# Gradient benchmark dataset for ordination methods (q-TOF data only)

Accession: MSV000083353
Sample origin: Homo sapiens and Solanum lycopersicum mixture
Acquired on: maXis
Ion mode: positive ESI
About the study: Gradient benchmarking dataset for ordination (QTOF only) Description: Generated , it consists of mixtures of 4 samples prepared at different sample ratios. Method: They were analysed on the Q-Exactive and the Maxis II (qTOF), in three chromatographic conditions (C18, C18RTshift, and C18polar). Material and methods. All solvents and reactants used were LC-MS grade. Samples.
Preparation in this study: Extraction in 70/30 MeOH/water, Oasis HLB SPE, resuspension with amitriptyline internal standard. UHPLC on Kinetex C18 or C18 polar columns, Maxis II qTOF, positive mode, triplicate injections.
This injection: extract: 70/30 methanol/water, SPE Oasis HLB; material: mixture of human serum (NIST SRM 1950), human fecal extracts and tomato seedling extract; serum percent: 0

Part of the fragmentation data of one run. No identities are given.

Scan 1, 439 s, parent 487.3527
110.095=2667
123.116=4024
148.005=5111
161.136=2667
173.133=6368
177.163=9580
180.061=2716
187.152=4444
189.170=3555
196.065=4518
227.179=3431
247.176=4370
313.274=4691
329.196=3037
337.209=2568
337.269=10000
338.272=2741
484.349=2815

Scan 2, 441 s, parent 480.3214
95.084=257
97.101=223
98.981=183
121.098=168
135.115=264
149.131=225
155.008=380
165.091=2568
166.093=279
173.023=246
205.124=255
216.063=183
265.255=277
308.296=1680
309.296=330
339.289=10000
340.291=2026
341.296=257

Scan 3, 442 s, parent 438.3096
84.080=120
98.093=131
98.983=410
109.098=125
155.010=460
164.070=206
165.095=249
175.121=177
191.095=130
266.284=10000
267.288=2029
268.294=233
284.296=2062
285.304=323
349.199=182
364.261=446
365.270=139
420.297=316

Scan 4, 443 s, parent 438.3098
84.077=146
98.982=195
136.016=144
155.011=517
158.094=123
266.284=10000
267.287=1652
284.295=1958
285.301=445
349.203=122
364.259=496
365.263=131
420.272=127
420.300=191

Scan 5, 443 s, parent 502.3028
114.064=2067
133.100=2109
165.050=2423
178.083=3238
194.998=1964
224.095=4009
287.201=1984
293.052=2131
319.273=2047
337.270=4802
339.288=8209
340.296=3111
346.242=2528
459.245=10000
460.254=4637
499.374=7037
500.336=5492
500.379=7518

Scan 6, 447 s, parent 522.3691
86.095=211
104.106=1584
124.999=543
184.073=10000
185.076=539
258.110=252
339.289=368
504.344=367
505.349=107

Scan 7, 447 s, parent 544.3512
86.096=247
104.106=2686
105.109=196
146.981=1790
176.991=132
184.071=244
216.978=119
240.103=138
339.289=1682
340.294=398
361.272=115
441.238=278
475.215=185
485.264=10000
486.268=2527
487.269=429
504.346=308
505.345=112

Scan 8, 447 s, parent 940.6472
86.096=112
104.105=2175
105.108=120
146.981=171
184.073=433
339.292=125
485.263=5713
486.267=1292
487.271=240
522.354=1289
523.360=354
544.336=10000
545.340=2676
546.345=392

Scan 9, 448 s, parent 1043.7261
104.106=1102
184.073=2321
185.077=124
504.346=553
505.348=145
522.355=10000
523.359=2603
524.362=433
536.370=135
625.455=118

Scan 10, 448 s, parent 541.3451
86.095=321
104.106=4194
144.080=1727
146.981=1669
184.072=650
216.979=287
236.239=264
240.101=410
339.225=286
339.289=2068
379.311=391
380.311=210
441.233=284
475.214=608
485.264=10000
486.269=649
504.344=912
505.348=258

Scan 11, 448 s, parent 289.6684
93.068=2317
102.089=1467
104.108=2377
109.102=1368
124.998=2864
181.024=1733
184.072=6201
188.926=1390
196.929=2542
214.941=9575
223.997=1439
231.926=2595
232.951=1804
237.994=1581
252.954=1832
256.004=10000
258.000=1527
272.992=2983

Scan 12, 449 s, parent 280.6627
98.983=1156
104.107=6284
112.991=2720
124.998=1893
131.000=1593
136.930=2036
149.012=2471
162.945=1571
163.014=1497
172.953=2705
180.957=1580
184.072=10000
185.076=1078
190.961=5859
198.966=2407
210.970=933
216.979=9868
228.978=1573

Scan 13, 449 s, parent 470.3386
85.028=10000
91.051=2006
93.069=1952
98.983=3811
105.068=3433
107.085=2494
119.087=2971
129.069=2629
131.083=3586
133.102=1892
135.118=1646
143.084=1555
144.101=4495
145.101=2512
155.010=2554
159.115=1873
183.065=5547
197.136=1627

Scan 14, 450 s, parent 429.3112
109.064=1417
165.126=2173
173.097=1339
181.121=1935
185.132=2075
199.147=1416
211.145=1331
229.159=2820
243.174=1255
267.173=3835
285.185=2937
295.206=1372
297.219=1829
315.231=2900
393.277=3726
394.284=1448
411.288=10000
412.292=2280

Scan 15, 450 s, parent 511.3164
95.084=155
97.100=196
98.983=746
109.100=313
121.100=469
123.117=283
135.116=447
149.134=149
153.126=155
155.010=1240
173.021=582
184.072=548
247.056=181
247.238=143
265.251=527
339.288=10000
340.291=2047
341.292=324

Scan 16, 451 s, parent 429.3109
107.085=1533
121.064=1505
145.100=1440
165.126=2117
173.095=2218
181.122=1890
185.133=2306
199.149=1517
211.149=1519
229.159=3430
267.174=4500
285.184=3323
295.205=1782
297.222=1964
315.232=3032
393.278=4204
411.289=10000
412.294=2551

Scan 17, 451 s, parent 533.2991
135.119=908
142.119=595
176.995=3853
184.068=538
195.002=10000
197.161=1250
269.041=1832
339.290=7236
340.295=1802
356.294=2856
357.297=660
374.305=782
441.240=1229
459.242=764
475.211=860
495.342=499
514.438=1907
515.430=764

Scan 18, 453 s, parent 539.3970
135.112=155
136.112=171
143.070=202
144.080=10000
145.084=1010
146.084=138
202.104=199
204.077=150
236.239=1184
237.246=195
248.238=881
348.293=551
379.311=2703
380.316=692
381.320=210
390.302=338
408.313=701
409.315=264

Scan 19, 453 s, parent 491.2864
98.979=966
109.097=750
116.069=870
120.964=699
137.045=659
155.011=916
156.044=1736
165.088=1006
166.048=649
176.991=6304
195.002=4854
196.062=1117
202.051=1570
219.077=1359
246.991=840
251.031=10000
339.286=1565
399.227=704

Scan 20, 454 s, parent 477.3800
82.064=783
104.108=858
109.099=872
142.085=1469
144.080=10000
145.080=708
165.091=5459
184.070=1182
191.106=929
205.122=1379
339.290=797
348.294=2457
349.295=1069
381.327=6309
382.327=1497
399.335=3779
445.338=2101
446.336=718

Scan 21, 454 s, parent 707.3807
111.049=2711
141.021=2711
355.225=2746
415.254=7427
415.310=10000
416.243=5173
587.401=2817
607.428=5246

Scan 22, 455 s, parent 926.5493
171.110=2710
183.147=1473
260.160=1165
274.085=1514
313.186=1759
343.143=1212
371.140=7686
372.143=2068
453.300=1602
456.229=2527
484.222=10000
485.223=3621
486.220=1115
597.309=6289
598.310=2257
668.349=3909
669.346=1553
739.375=2137

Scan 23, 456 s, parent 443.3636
109.099=1923
123.119=1604
131.086=1010
135.119=1082
149.096=1281
163.149=1220
165.091=10000
177.090=1556
177.163=1016
179.106=967
189.090=1202
191.107=1232
196.056=2512
203.108=1022
205.123=2440
206.126=1118
217.125=1082
443.360=2272

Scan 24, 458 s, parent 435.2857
125.024=1113
137.059=2964
145.101=1104
147.116=1140
149.095=1015
161.128=1743
177.091=1632
182.053=1484
195.063=5952
251.127=1220
253.195=1037
255.212=10000
256.211=2427
273.221=5352
274.225=1802
306.182=1851
375.250=2432
415.320=1234

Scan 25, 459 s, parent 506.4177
86.096=500
97.101=163
104.106=10000
105.108=894
106.110=250
125.057=165
132.101=3637
135.116=179
148.039=213
164.034=175
165.088=224
166.050=181
184.073=326
188.106=167
260.127=169
283.159=205
337.209=163
363.213=236

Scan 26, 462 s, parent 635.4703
225.080=238
261.102=962
317.207=512
319.192=671
321.244=223
335.174=288
337.207=6074
338.207=1929
339.187=818
340.177=208
341.206=187
353.182=331
355.215=10000
356.222=2316
357.216=205
370.199=211
373.225=521
378.232=206

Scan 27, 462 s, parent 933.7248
333.171=238
337.207=2844
339.192=1954
340.189=226
351.180=425
355.125=242
355.216=10000
356.220=1755
357.222=483
369.198=952
370.203=509
373.224=739
631.434=932
632.428=1530
633.439=358
635.454=4119
636.459=1876
637.454=246

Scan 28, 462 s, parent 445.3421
110.095=384
121.098=376
123.076=359
135.081=450
149.096=723
151.075=10000
152.079=1807
161.134=337
177.089=698
178.046=928
189.096=314
189.130=468
191.107=2375
192.108=423
196.060=725
205.120=611
337.204=411
429.382=690

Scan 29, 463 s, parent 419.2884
93.068=576
137.059=1240
149.097=731
163.077=581
164.111=557
187.019=421
189.165=450
191.102=552
201.161=441
317.247=1384
337.197=760
339.231=668
351.185=1303
357.239=4005
358.244=1719
359.256=2480
369.196=717
417.262=10000

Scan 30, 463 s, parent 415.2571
109.100=1736
131.079=1710
137.062=1236
147.117=1486
152.033=1211
157.102=1199
161.135=1261
163.151=1473
180.027=1285
187.155=1299
201.167=1285
261.104=1610
313.215=4932
337.206=2983
351.184=1885
355.214=1598
357.241=10000
358.243=2646

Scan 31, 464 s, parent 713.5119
166.048=217
228.029=212
316.091=217
320.258=494
355.222=282
382.205=263
389.225=220
409.355=226
415.239=440
417.223=575
417.262=5889
418.264=2441
419.164=217
419.278=10000
420.279=2844
421.236=419
421.291=376
423.289=234

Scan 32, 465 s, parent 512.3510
107.088=3117
121.099=1719
135.118=2310
136.038=10000
147.114=2028
149.134=1412
154.051=2961
184.075=4475
187.148=1837
215.180=2151
245.186=1248
323.272=2412
324.277=1309
339.291=5799
340.290=2323
341.285=3091
494.327=4111
495.327=1398

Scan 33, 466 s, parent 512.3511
104.106=978
107.085=886
125.001=674
135.117=842
136.039=5844
149.133=776
154.050=2074
161.131=712
184.074=10000
213.164=964
215.181=744
236.091=852
323.277=1174
339.288=1985
341.285=2381
494.326=2969
495.331=784
510.355=1144

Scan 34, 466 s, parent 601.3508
98.984=534
109.026=168
109.101=184
155.010=1831
173.021=345
261.038=471
267.267=242
268.275=129
317.060=179
335.075=255
341.304=10000
342.309=2124
343.312=247
421.271=136

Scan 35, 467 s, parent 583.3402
85.101=315
91.055=312
95.083=522
97.100=508
98.983=1921
109.098=464
111.117=337
147.092=352
155.010=10000
156.014=497
180.103=630
243.031=573
267.265=1279
317.069=453
341.305=2998
342.311=674
558.023=975
565.326=873

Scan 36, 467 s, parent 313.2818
81.069=1758
91.053=4385
93.069=3108
95.085=7246
105.069=10000
107.084=6880
109.099=5454
113.059=3408
119.086=3684
121.100=6108
122.103=1564
133.099=6323
135.116=4473
147.116=4204
219.209=1858
259.243=1537
277.254=1665
295.267=1992

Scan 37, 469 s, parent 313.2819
81.068=2050
91.053=8013
93.068=5869
95.085=10000
97.064=1584
105.069=9458
107.084=7402
109.100=6108
113.059=2357
119.084=5239
121.101=8057
123.116=1644
133.100=5352
135.117=5488
147.117=3853
149.131=2522
161.132=2881
295.261=1976

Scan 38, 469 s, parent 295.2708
79.051=1603
81.067=1478
91.052=5581
93.068=5591
95.085=10000
96.087=1528
97.065=1716
105.070=6104
107.085=4841
109.100=4121
113.059=1908
119.084=4546
121.101=4519
133.100=5181
135.117=2021
147.116=4031
149.131=1166
161.136=1365

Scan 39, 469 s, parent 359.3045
93.068=2181
95.084=4558
105.069=1766
107.085=5942
109.100=3230
121.100=6553
133.101=2078
135.116=10000
147.116=2832
149.132=7075
151.111=1736
163.148=3174
175.147=2081
177.127=1732
177.167=1504
189.165=1736
195.138=2484
203.181=2104

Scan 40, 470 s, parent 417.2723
123.114=591
135.112=415
137.059=2251
145.104=384
175.147=471
177.089=1471
191.107=1017
315.229=10000
316.232=1660
339.231=2411
340.236=546
341.282=622
357.241=3606
358.242=581
369.317=465
370.311=3117
371.314=629
387.335=675

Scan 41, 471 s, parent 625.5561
259.244=257
295.265=367
331.955=376
351.960=259
393.973=482
413.976=314
415.971=246
455.988=410
475.993=559
477.990=655
478.991=251
540.006=1791
541.012=886
558.015=611
559.023=327
622.029=10000
623.032=6582
624.034=1262

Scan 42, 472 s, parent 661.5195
177.055=640
187.149=464
261.100=568
262.093=546
333.237=460
335.254=4326
336.267=961
337.210=1741
349.153=654
349.191=767
349.234=10000
350.244=1530
351.185=713
351.248=916
353.178=613
355.211=821
366.137=474
369.195=970

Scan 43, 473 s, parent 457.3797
119.085=3028
121.101=3168
133.103=2767
135.117=6677
144.079=8205
145.102=2505
149.096=5219
165.091=10000
175.151=2404
187.148=4487
189.166=5057
203.179=2686
221.187=2313
231.180=2625
235.171=4848
421.291=2394
439.354=5472
440.357=2244

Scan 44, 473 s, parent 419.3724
109.099=857
119.084=807
133.100=920
135.117=1587
147.115=1075
149.137=804
159.117=979
187.151=836
201.166=1284
351.183=935
357.246=1702
358.243=1206
369.193=1041
370.311=10000
371.315=2954
383.330=854
387.337=2354
417.261=5752

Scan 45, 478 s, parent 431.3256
121.064=2129
133.099=2686
139.074=5542
145.101=1617
149.133=2471
161.132=3076
187.124=1689
195.115=2184
199.148=1671
201.158=1775
241.195=2062
251.179=10000
269.191=7964
270.194=3447
287.200=9077
288.205=1575
411.304=1964
412.310=1976

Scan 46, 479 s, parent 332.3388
91.054=1086
95.086=760
115.052=519
117.070=1006
118.073=679
119.084=10000
120.089=1311
153.094=428
155.975=412
176.879=412
176.984=465
212.236=2156
213.240=412
279.060=482
332.335=739

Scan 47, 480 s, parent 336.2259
95.086=947
107.086=247
108.043=2039
109.027=280
109.095=287
110.060=1187
136.039=10000
137.044=779
138.029=230
138.056=420
152.038=202
154.048=1116
165.128=430
183.170=710
190.967=204
220.093=351
318.208=2585
319.206=290

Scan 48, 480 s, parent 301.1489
79.054=533
107.050=572
129.069=748
155.084=663
158.187=1495
159.195=936
178.195=605
179.040=507
186.220=1521
187.225=1554
271.087=767
284.294=533
298.354=2256
299.350=10000

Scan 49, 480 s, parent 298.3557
95.084=1283
96.089=702
109.101=654
155.974=623
156.176=1173
158.191=10000
159.119=764
183.101=611
184.209=537
186.222=8861
187.225=1485
192.032=635
219.046=550

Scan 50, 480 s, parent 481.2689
95.080=2930
98.977=3077
109.101=3406
122.097=3297
151.080=5603
153.104=3077
165.086=10000
185.096=4907
189.087=3663
191.107=3736
217.117=3663
233.152=3480
238.173=3004
281.192=3004
338.183=4323
391.212=4506
425.355=3406
478.290=3114

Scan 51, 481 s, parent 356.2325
91.053=1168
103.056=517
116.981=1082
117.070=778
131.050=2302
133.100=911
135.043=10000
136.046=2111
154.993=624
161.064=1013
169.064=512
173.058=1109
175.080=778
185.059=746
185.096=944
187.074=618
199.074=618
275.153=762

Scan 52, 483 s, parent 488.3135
109.099=1037
133.102=1227
148.040=1409
152.037=1009
153.041=1465
154.048=1179
164.033=815
166.050=8057
174.052=928
192.066=1881
217.195=1493
258.115=1594
352.228=5181
353.232=2167
370.238=10000
371.241=2280
388.248=8921
389.249=2054

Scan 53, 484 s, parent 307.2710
93.070=575
95.085=1001
105.069=490
107.086=747
109.100=818
119.086=301
121.101=1406
123.116=1251
133.101=319
135.118=304
145.102=276
149.095=10000
149.132=310
150.099=1715
159.117=358
161.133=340
175.149=354
201.163=269

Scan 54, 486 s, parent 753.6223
135.116=802
149.132=1105
163.148=980
177.163=718
181.122=527
191.179=421
195.138=1290
209.154=781
223.169=474
235.169=457
245.226=537
249.185=947
263.201=801
323.274=1315
341.285=1792
342.288=442
359.294=10000
360.298=2678

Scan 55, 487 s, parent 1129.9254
149.132=264
163.147=226
169.122=206
177.163=258
191.179=196
195.138=323
209.154=286
223.169=252
237.185=186
245.226=259
249.186=301
263.201=279
323.273=472
341.284=1426
342.288=324
359.295=10000
360.298=2462
361.301=295

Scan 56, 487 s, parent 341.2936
95.087=2991
107.083=3835
121.099=4753
133.100=3003
135.116=5366
145.100=4351
147.115=3066
149.131=3916
159.116=7246
161.132=4741
187.148=7876
213.164=8647
215.179=2979
227.180=2927
229.194=2852
241.197=2878
267.213=2883
323.272=10000

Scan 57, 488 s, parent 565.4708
95.085=1494
109.101=1299
121.100=1366
135.117=2632
149.133=3267
163.148=2086
177.163=1588
195.137=3018
203.179=1129
205.159=936
209.153=1406
217.196=879
249.185=1685
263.201=1774
323.274=2710
341.281=1490
359.295=10000
360.298=2920

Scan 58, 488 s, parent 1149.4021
149.132=402
195.138=601
341.286=751
357.280=916
359.295=7827
360.298=2333
399.287=10000
400.290=1705
557.417=370
737.061=381
755.526=2527
756.530=1576
757.539=561
773.535=1442
774.538=991
775.546=371
791.546=451
1113.810=448

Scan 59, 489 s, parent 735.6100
109.100=773
135.118=1145
149.132=1750
163.147=1344
177.163=800
181.121=811
189.164=653
195.136=2201
203.176=724
209.152=1022
231.210=635
249.186=1071
263.201=972
323.275=2346
341.284=2061
359.294=10000
360.298=2142
421.299=776

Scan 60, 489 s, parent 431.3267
107.086=2148
133.100=3892
147.116=2861
151.074=2460
159.116=2534
161.133=2295
173.132=4663
185.132=2129
187.148=5566
199.148=2585
255.210=2209
273.220=2043
281.225=4465
299.236=10000
370.346=3333
395.294=6118
413.305=5024
414.334=2917

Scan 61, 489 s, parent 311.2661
77.041=1029
81.039=585
81.071=1001
93.069=2417
95.084=10000
97.066=698
97.100=1022
105.067=712
107.084=1783
109.061=916
109.101=1967
121.101=3320
123.115=634
135.115=1459
136.130=613
137.126=803
149.132=1149
190.957=1029

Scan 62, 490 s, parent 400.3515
85.028=10000
93.069=2394
95.084=2172
107.085=3130
109.101=3550
121.099=3765
135.116=6875
145.098=2019
147.117=2844
149.097=3447
149.131=6191
161.131=2603
163.146=2742
187.146=2820
195.140=2654
323.271=4141
341.267=2900
359.296=3784

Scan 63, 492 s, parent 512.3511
121.100=1411
135.116=3242
136.039=1499
149.131=2170
154.050=1746
161.133=1583
163.146=2200
177.127=3542
203.178=2126
218.081=1855
236.091=4888
250.104=1722
318.169=1942
323.272=4072
324.276=1418
341.284=4185
494.325=10000
495.330=2893

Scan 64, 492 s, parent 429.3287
105.069=3737
115.036=5397
133.102=3118
145.101=3416
149.096=5136
151.074=9267
159.114=3613
161.132=10000
173.131=3082
175.109=2971
187.147=3578
191.107=2908
225.162=2797
253.197=4689
289.217=8464
393.283=5568
394.276=3181
411.296=3946

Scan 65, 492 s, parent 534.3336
104.104=2675
117.053=1714
119.084=2091
125.000=2882
149.013=2750
176.061=1676
184.072=10000
193.155=1638
238.073=1959
372.264=1846
445.283=1582
475.329=1657
494.332=1996
516.305=2185
517.311=2543
531.363=2675
532.294=1714
532.379=1921

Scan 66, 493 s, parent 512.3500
121.100=1547
135.116=2991
136.038=1688
147.116=1437
149.132=2588
154.049=2203
163.147=2058
177.127=3748
189.164=1661
191.143=1418
218.081=1562
236.092=4661
250.107=1555
323.273=4341
330.169=1318
341.284=5801
494.326=10000
495.330=3091

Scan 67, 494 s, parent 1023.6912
323.272=614
324.278=137
330.171=132
341.284=1627
342.289=366
494.326=10000
495.331=3186
496.332=696
512.337=5713
513.341=1775
514.342=403

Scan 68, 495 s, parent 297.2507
91.054=1859
93.069=1490
95.085=2991
99.079=2301
105.069=5928
107.084=1875
109.100=2384
119.084=4084
121.100=2361
131.085=1962
135.116=2898
145.101=2532
147.117=10000
149.095=1643
163.110=2178
167.145=1203
173.130=1515
243.211=1826

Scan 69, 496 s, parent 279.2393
79.053=1078
81.068=2413
91.052=3232
93.069=3867
95.085=10000
105.070=5762
107.083=3967
109.101=4082
117.069=1842
119.086=2238
121.100=3115
131.085=3625
145.101=1587
147.117=5195
149.133=966
159.117=1411
163.146=981
173.129=972

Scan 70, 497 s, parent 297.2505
81.068=1030
91.053=1783
93.070=1678
95.084=3088
105.069=4697
107.084=2603
109.100=1396
119.084=3052
121.100=1976
131.084=1005
135.115=1305
145.100=2347
147.116=10000
149.095=925
153.126=890
163.113=2017
163.148=951
165.126=1604

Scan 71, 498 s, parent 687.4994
189.006=115
319.225=4404
320.228=814
331.224=331
353.162=296
355.160=131
391.246=10000
392.249=1843
393.253=197

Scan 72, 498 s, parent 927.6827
253.107=130
269.105=266
271.124=428
335.189=1788
336.194=423
343.209=163
353.200=10000
354.205=1676
355.200=335
356.220=139
357.196=214
371.212=1573
372.215=384
376.214=278
419.279=133
631.425=6035
632.426=2566
633.423=464

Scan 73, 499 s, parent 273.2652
91.054=2452
93.070=2323
95.086=6045
105.070=4727
107.085=10000
109.102=5127
121.101=4712
123.116=5654
133.099=3071
135.115=3149
147.117=3108
149.130=5786
161.134=3921
163.149=2260
177.164=2224
191.180=3137
203.177=5396
217.194=3215

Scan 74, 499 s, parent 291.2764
93.069=2415
95.084=3682
105.069=5122
107.084=9541
109.100=10000
119.086=3145
121.100=5552
123.116=6440
133.099=3398
135.116=3877
147.118=4495
149.131=9194
163.148=5972
177.163=3201
191.178=4583
203.179=4309
217.195=2546
273.258=2754
